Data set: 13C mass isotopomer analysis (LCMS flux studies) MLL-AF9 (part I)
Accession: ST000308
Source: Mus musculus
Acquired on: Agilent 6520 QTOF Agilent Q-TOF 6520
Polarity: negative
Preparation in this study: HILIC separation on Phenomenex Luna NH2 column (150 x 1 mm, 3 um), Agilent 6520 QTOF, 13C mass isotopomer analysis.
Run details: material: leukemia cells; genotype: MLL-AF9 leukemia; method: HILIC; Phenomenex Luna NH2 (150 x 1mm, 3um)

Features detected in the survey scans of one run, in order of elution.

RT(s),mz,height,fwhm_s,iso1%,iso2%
952,609.765,2.0e3,8,50,-
952,502.007,1.9e3,9,41,-
952,715.098,1.7e3,6,67,56
952,408.023,1.7e3,12,-,-
952,243.063,1.3e3,5,-,-
952,450.029,1.3e3,11,-,-
953,304.039,4.5e3,4,-,-
953,407.019,2.4e3,11,-,-
953,455.954,1.9e3,11,-,-
953,457.952,1.5e3,12,-,-
953,199.804,1.4e3,54,-,-
954,509.122,3.2e3,8,57,-
954,423.025,1.3e3,7,-,-
957,328.056,1.4e3,7,-,-
957,276.050,1.3e3,14,-,-
958,948.401,3.4e3,9,58,27
958,668.790,3.4e3,8,55,-
958,248.040,1.5e3,13,-,-
959,266.033,4.8e3,12,15,-
959,519.109,4.6e3,21,-,-
959,208.933,4.5e3,42,-,-
959,601.324,3.0e3,10,-,-
959,274.055,2.6e3,13,-,-
959,521.109,2.5e3,26,36,-
959,380.904,1.7e3,25,-,-
959,214.912,1.6e3,22,-,-
959,460.223,1.4e3,23,-,-
960,458.186,5.4e3,7,37,-
960,601.320,3.4e3,9,33,-
960,388.132,2.2e3,11,-,-
960,513.294,1.8e3,27,-,-
960,423.090,1.5e3,18,-,-
960,148.863,1.4e3,26,-,-
960,358.155,1.4e3,18,-,-
960,573.289,1.3e3,10,-,-
960,603.280,1.3e3,13,-,-
960,270.941,1.3e3,20,-,-
960,488.264,1.2e3,31,-,-
961,587.304,2.2e3,8,41,-
961,271.156,2.1e3,57,-,-
961,431.179,1.2e3,9,-,-
962,259.920,5.3e3,24,-,-
962,332.915,4.6e3,23,21,-
962,249.033,4.3e3,37,-,-
962,314.905,2.2e3,24,-,-
962,329.922,2.0e3,20,-,-
962,311.912,1.6e3,22,-,-
962,317.096,1.6e3,18,-,-
962,313.908,1.5e3,24,-,-
962,415.175,1.4e3,23,-,-
963,323.033,1.9e3,7,-,-
963,520.112,1.8e3,37,-,-
963,329.091,1.6e3,20,-,-
963,85.029,1.5e3,7,-,-
963,502.250,1.4e3,17,-,-
963,399.053,1.4e3,14,-,-
964,588.074,4.9e3,8,34,-
964,274.051,2.8e3,20,-,-
964,501.262,2.2e3,28,-,-
964,372.134,1.3e3,24,-,-
964,816.169,1.2e3,9,-,-
965,590.081,4.4e3,8,37,40
965,607.796,2.7e3,8,87,-
965,210.935,2.1e3,12,-,-
965,444.132,2.0e3,25,-,-
965,389.122,1.5e3,22,-,-
965,823.384,1.5e3,11,123,-
966,470.254,3.1e3,26,-,-
966,503.270,2.1e3,46,-,-
966,816.380,2.0e3,8,-,-
966,507.216,1.7e3,9,-,-
966,845.357,1.7e3,8,39,-
966,122.906,1.6e3,9,-,-
966,422.168,1.6e3,8,-,-
966,817.372,1.6e3,5,-,-
966,608.550,1.3e3,8,-,-
967,312.907,5.0e3,20,-,-
967,276.930,4.2e3,22,-,-
967,345.088,3.3e3,23,-,-
967,331.918,2.8e3,22,-,-
967,388.129,2.2e3,8,-,-
967,515.280,2.1e3,42,-,-
967,1015.439,1.9e3,8,57,-
967,336.897,1.9e3,24,-,-
967,529.285,1.9e3,24,-,-
967,513.288,1.9e3,15,-,-
967,330.079,1.6e3,17,-,-
967,444.233,1.5e3,43,-,-
967,605.072,1.3e3,8,-,-
967,415.180,1.3e3,15,-,-
967,399.050,1.3e3,10,-,-
968,443.130,5.6e3,24,-,-
968,175.039,3.9e3,7,-,-
968,472.245,1.7e3,27,-,-
968,604.069,1.7e3,9,-,-
968,531.269,1.6e3,6,-,-
968,545.273,1.3e3,9,-,-
968,519.263,1.2e3,39,-,-
969,331.101,2.3e3,20,-,-
969,670.225,2.0e3,32,-,-
969,486.247,1.6e3,39,-,-
970,260.918,3.7e3,26,-,-
970,517.264,1.7e3,18,-,-
970,318.072,1.3e3,9,-,-
971,304.060,2.9e3,17,-,-
971,554.123,2.4e3,9,-,-
972,649.095,5.3e3,8,29,23
972,195.809,1.9e3,47,-,-
973,272.089,4.5e3,9,-,-
973,210.930,2.4e3,10,-,-
973,132.866,1.7e3,15,-,-
973,248.041,1.3e3,8,-,-
974,635.247,2.0e3,42,-,-
974,207.066,1.6e3,15,-,-
974,136.935,1.6e3,63,-,-
974,578.732,1.5e3,7,-,-
974,560.256,1.3e3,7,51,-
974,338.050,1.2e3,7,-,-
975,232.924,4.9e3,39,-,-
975,578.234,2.0e3,9,85,-
976,1157.482,3.3e3,6,65,-
976,421.102,1.9e3,8,-,-
976,323.028,1.6e3,19,-,-
976,192.958,1.4e3,21,-,-
976,288.943,1.3e3,6,-,-
977,558.063,5.6e3,23,-,-
977,560.069,1.5e3,23,-,-
979,390.866,3.0e3,12,27,-
979,78.959,2.4e3,17,-,-
979,291.081,2.2e3,11,-,-
979,332.907,2.1e3,9,-,-
979,291.030,1.8e3,11,-,-
980,294.879,5.4e3,13,-,-
980,372.856,3.4e3,13,-,-
980,175.944,2.6e3,6,-,-
980,338.887,2.6e3,22,-,-
981,394.846,4.6e3,9,11,17
981,356.839,4.5e3,10,-,-
981,392.856,3.2e3,10,-,-
981,235.913,2.9e3,15,-,-
981,436.804,2.8e3,7,-,-
981,297.868,1.9e3,6,-,-
981,514.780,1.7e3,8,-,-
981,311.167,1.6e3,13,-,-
981,408.876,1.5e3,7,-,-
981,375.843,1.5e3,6,-,-
981,714.212,1.4e3,25,-,-
981,158.926,1.3e3,12,-,-
981,253.923,1.3e3,14,-,-
981,295.878,1.2e3,8,-,-
982,434.813,5.5e3,10,23,-
982,338.889,3.1e3,11,-,-
982,376.842,2.3e3,11,-,-
982,315.879,2.1e3,11,-,-
982,678.236,1.8e3,21,-,-
982,358.878,1.5e3,9,-,-
982,354.851,1.2e3,10,-,-
983,334.878,5.5e3,11,-,-
983,316.877,2.4e3,11,-,-
983,454.813,2.2e3,9,-,-
983,298.867,1.7e3,9,-,-
983,352.855,1.4e3,17,-,-
983,178.883,1.4e3,11,-,-
983,190.018,1.2e3,7,-,-
984,156.934,4.3e3,16,-,-
984,175.946,2.4e3,19,-,-
984,250.860,2.1e3,14,-,-
984,336.892,1.9e3,29,-,-
984,450.834,1.7e3,11,-,-
984,112.040,1.6e3,6,-,-
985,198.918,4.2e3,12,-,-
985,234.009,1.7e3,8,-,-
985,176.893,1.3e3,7,-,-
986,194.905,4.7e3,12,23,31
986,170.898,2.0e3,41,-,-
986,235.180,1.3e3,42,-,-
987,132.898,1.5e3,14,-,-
988,96.969,4.5e3,18,-,-
989,991.090,2.6e3,9,-,-
989,832.067,1.7e3,8,94,-
989,999.080,1.4e3,6,32,-
989,999.283,1.3e3,8,-,-
990,992.089,4.1e3,9,-,-
990,826.073,3.1e3,9,92,-
990,308.079,1.6e3,7,-,-
990,832.230,1.3e3,9,-,-
991,825.907,2.5e3,9,147,-
991,206.869,1.5e3,30,-,-
992,559.066,2.2e3,23,-,-
993,344.112,1.3e3,7,-,-
993,250.858,1.2e3,5,-,-
994,119.034,2.6e3,59,-,-
995,194.904,3.5e3,11,18,-
995,374.152,2.9e3,10,-,-
995,304.076,1.8e3,6,-,-
996,146.043,1.6e3,8,-,-
997,243.061,4.0e3,8,-,-
997,346.122,3.1e3,11,-,-
997,210.931,1.9e3,20,-,-
998,259.919,3.1e3,11,-,-
